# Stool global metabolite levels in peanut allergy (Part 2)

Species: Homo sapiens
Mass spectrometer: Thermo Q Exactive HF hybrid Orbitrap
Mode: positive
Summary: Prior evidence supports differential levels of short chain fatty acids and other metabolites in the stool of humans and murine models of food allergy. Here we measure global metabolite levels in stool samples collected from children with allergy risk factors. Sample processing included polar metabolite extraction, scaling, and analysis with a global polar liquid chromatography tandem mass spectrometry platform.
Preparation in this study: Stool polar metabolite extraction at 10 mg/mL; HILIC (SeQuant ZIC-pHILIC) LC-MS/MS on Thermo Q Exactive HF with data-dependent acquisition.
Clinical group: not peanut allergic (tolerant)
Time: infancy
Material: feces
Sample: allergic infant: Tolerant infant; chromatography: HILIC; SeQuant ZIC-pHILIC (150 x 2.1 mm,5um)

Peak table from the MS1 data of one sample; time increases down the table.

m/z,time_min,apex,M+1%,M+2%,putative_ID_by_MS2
135.102,8.06,1.3e6,-,-,C6H15O3+
220.118,8.06,1.2e6,-,-,
187.108,8.06,9.8e5,8,-,
198.076,8.08,9.4e6,3,-,C9H12NO4+
299.154,8.08,3.3e6,-,-,C13H23N4O2S+
127.552,8.08,1.4e6,-,-,
220.119,8.11,8.2e5,-,-,
232.119,8.18,1.1e6,10,-,
144.066,8.20,3.7e6,-,-,
118.087,8.22,4.6e7,3,-,
299.154,8.22,2.8e6,-,-,C13H23N4O2S+
152.128,8.22,1.9e6,4,-,
133.032,8.22,1.3e6,-,-,
289.138,8.22,1.1e6,13,-,
232.117,8.22,8.5e5,13,-,
88.076,8.25,4.3e7,4,-,
150.059,8.25,3.2e7,3,2,
156.072,8.25,2.6e7,-,-,
161.092,8.25,2.4e7,3,-,
234.088,8.25,4.6e6,4,2,C11H12N3O3+
139.051,8.25,3.9e6,2,-,
182.081,8.28,2.6e7,4,-,
147.077,8.30,2.2e7,3,-,
129.066,8.30,9.4e6,2,-,
160.097,8.30,2.0e6,-,-,
280.139,8.33,2.3e7,4,-,
205.098,8.33,1.9e6,-,-,C11H13N2O2+
184.061,8.35,6.0e6,5,-,
138.055,8.35,1.3e6,-,-,
216.098,8.41,2.1e7,3,-,
199.072,8.41,2.3e6,4,-,C8H11N2O4+
238.080,8.41,2.0e6,4,2,
203.140,8.41,1.5e6,7,-,
187.037,8.41,1.5e6,-,-,
230.114,8.43,8.6e7,9,-,C9H16N3O4+
129.103,8.43,2.4e6,-,-,
170.082,8.43,8.1e5,10,-,
218.139,8.46,9.8e5,-,-,
235.181,8.46,9.6e5,-,-,C14H23N2O+
138.055,8.49,4.6e6,3,-,
244.080,8.51,1.5e6,9,-,
198.022,8.51,9.7e5,-,-,
143.071,8.51,9.6e5,-,-,
222.097,8.53,9.5e6,2,-,C8H16NO6+
204.087,8.53,7.5e6,3,-,
191.103,8.53,3.0e6,4,-,
161.081,8.53,2.5e6,3,-,
154.050,8.56,3.6e7,5,-,
180.077,8.56,1.0e6,5,-,
221.092,8.63,1.1e7,-,-,
187.108,8.63,5.7e6,3,-,
206.103,8.63,4.9e6,4,-,
243.109,8.63,1.9e6,5,-,
190.108,8.63,1.4e6,-,-,
212.065,8.63,9.9e5,-,-,
236.113,8.63,8.3e5,-,-,
218.103,8.63,8.2e5,8,-,
190.083,8.66,1.4e7,2,-,
173.056,8.66,1.6e6,4,-,
131.046,8.66,1.5e6,-,-,
162.113,8.69,1.9e7,4,-,
231.098,8.69,7.5e6,2,-,
174.113,8.69,3.9e6,-,-,
200.103,8.69,2.3e6,4,-,C8H14N3O3+
72.082,8.73,2.5e6,-,-,
127.051,8.78,3.8e7,4,-,
204.135,8.78,9.5e6,2,-,
189.124,8.78,2.9e6,4,-,
256.130,8.78,2.5e6,4,7,
174.077,8.78,1.5e6,4,-,
258.181,8.78,1.4e6,7,-,
176.092,8.85,1.2e7,3,2,C7H14NO4+
148.097,8.85,2.0e6,-,-,
160.097,8.87,1.3e7,4,-,
177.087,8.87,8.3e6,3,-,
188.092,8.87,3.9e6,3,-,
175.054,8.87,8.0e5,-,-,
195.087,8.89,9.5e5,-,-,
104.071,8.91,3.0e6,2,-,
216.077,8.91,9.6e5,-,-,
245.162,8.91,7.9e5,6,7,
225.087,8.93,7.0e6,3,-,
147.077,8.93,1.6e6,4,-,
164.092,8.96,8.4e6,2,-,
202.054,9.03,6.2e6,2,2,
84.081,9.03,1.5e6,-,-,
130.087,9.05,5.3e7,5,-,
184.061,9.07,2.7e7,4,-,
113.035,9.07,6.0e6,2,-,
72.082,9.11,8.5e6,3,-,
304.138,9.11,1.1e6,12,8,
118.087,9.13,1.2e8,5,-,
146.081,9.13,1.1e8,6,-,
124.100,9.13,2.1e7,-,-,
304.140,9.13,1.1e6,11,7,
218.103,9.21,5.3e6,3,-,C9H16NO5+
260.125,9.21,2.9e6,7,-,C10H18N3O5+
217.155,9.23,4.9e6,4,-,
174.113,9.23,2.0e6,6,-,
133.061,9.26,4.0e6,2,-,
143.071,9.26,8.0e5,-,-,
115.051,9.26,7.9e5,-,-,
161.081,9.28,9.0e5,-,-,
194.103,9.30,3.2e6,-,-,
216.098,9.30,1.1e6,-,-,
211.072,9.32,1.2e7,4,-,
263.070,9.32,8.4e5,10,-,
182.092,9.40,3.3e7,4,-,
203.139,9.40,4.1e6,4,-,
70.066,9.40,2.0e6,-,-,
218.114,9.40,1.4e6,7,18,
75.076,9.40,9.9e5,-,-,
116.048,9.40,9.1e5,-,-,
116.071,9.42,1.5e8,5,-,
122.085,9.42,9.9e7,-,-,
146.118,9.42,9.6e6,3,-,
121.082,9.45,1.7e6,-,-,
202.071,9.47,1.5e7,3,-,
116.094,9.47,8.2e5,-,-,
189.124,9.50,1.1e7,4,-,
158.093,9.52,6.6e7,5,11,
192.087,9.52,1.5e7,-,-,
176.129,9.52,1.0e6,7,-,
114.092,9.52,9.3e5,-,-,
215.122,9.60,6.5e7,9,3,
182.082,9.60,2.1e7,5,-,
170.064,9.60,1.2e7,3,2,
125.006,9.60,3.9e6,3,2,
288.191,9.60,1.4e6,9,-,
192.109,9.62,7.8e6,-,-,
95.050,9.62,2.2e6,4,-,
288.192,9.62,1.3e6,10,-,
256.082,9.67,1.5e7,4,1,
104.071,9.67,4.9e6,-,-,
164.092,9.67,1.6e6,4,-,
235.181,9.67,8.4e5,-,-,
214.072,9.71,8.2e5,9,-,
256.091,9.71,7.8e5,10,-,
174.076,9.74,2.7e6,4,-,
124.040,9.74,2.1e6,-,-,
198.088,9.74,2.0e6,6,-,C8H12N3O3+
217.082,9.74,8.7e5,7,-,
212.095,9.76,1.5e7,-,-,
190.144,9.76,1.2e7,3,-,
204.087,9.76,9.9e6,3,-,
244.093,9.76,5.4e6,3,2,
222.097,9.76,5.3e6,4,-,
173.092,9.76,9.7e5,-,-,
217.082,9.76,8.0e5,8,-,
134.081,9.78,1.8e7,-,-,
294.119,9.85,1.3e6,15,-,C11H20NO8+
162.113,9.87,1.1e7,-,-,C7H16NO3+
294.117,9.87,1.6e6,12,-,C11H20NO8+
87.045,9.90,9.3e5,-,-,
145.698,9.90,8.9e5,-,-,
290.133,9.90,8.1e5,-,-,
146.084,9.92,2.1e6,-,-,
160.170,9.92,1.0e6,-,-,
146.053,9.92,7.8e5,-,-,
146.149,9.95,6.5e6,8,-,
147.115,9.95,3.2e6,8,11,
146.118,9.98,1.3e9,9,-,
160.133,9.98,2.2e8,8,-,C8H18NO2+
87.045,9.98,1.5e6,-,-,
80.050,10.01,2.5e7,-,-,
146.085,10.01,6.2e6,9,-,
231.145,10.01,4.4e6,6,-,C9H19N4O3+
162.076,10.01,1.9e6,-,-,
146.136,10.01,9.4e5,-,-,
190.108,10.06,6.5e6,4,-,
282.118,10.06,3.0e6,11,-,C10H20NO8+
173.129,10.06,3.0e6,8,-,
174.076,10.08,9.4e6,3,-,
175.108,10.08,7.6e6,5,-,
146.149,10.08,5.6e6,-,-,
282.119,10.08,2.9e6,12,4,C10H20NO8+
166.053,10.08,1.6e6,-,-,
274.186,10.11,9.9e5,14,-,
190.119,10.16,5.4e6,3,-,
192.087,10.16,1.7e6,7,-,
248.125,10.16,9.7e5,-,-,
204.087,10.18,3.9e7,4,-,
212.095,10.18,1.3e7,-,-,
104.071,10.23,3.5e7,2,-,C4H10NO2+
231.098,10.25,1.1e6,7,-,C9H15N2O5+
203.139,10.30,1.2e7,3,-,
168.077,10.34,1.8e7,4,-,
150.076,10.34,3.8e6,2,1,
145.098,10.34,1.6e6,-,-,
297.120,10.34,1.5e6,8,3,C12H17N4O5+
140.034,10.37,1.4e7,3,-,
373.171,10.37,1.0e6,11,-,
378.128,10.37,8.7e5,17,-,C15H21N3NaO7+
205.082,10.37,8.3e5,5,-,
356.145,10.39,2.4e7,8,1,C15H22N3O7+
373.173,10.39,1.1e6,11,-,
378.126,10.39,1.0e6,14,-,C15H21N3NaO7+
189.124,10.42,3.2e6,3,-,
250.129,10.44,4.4e6,3,-,C10H20NO6+
208.118,10.44,1.6e6,4,-,
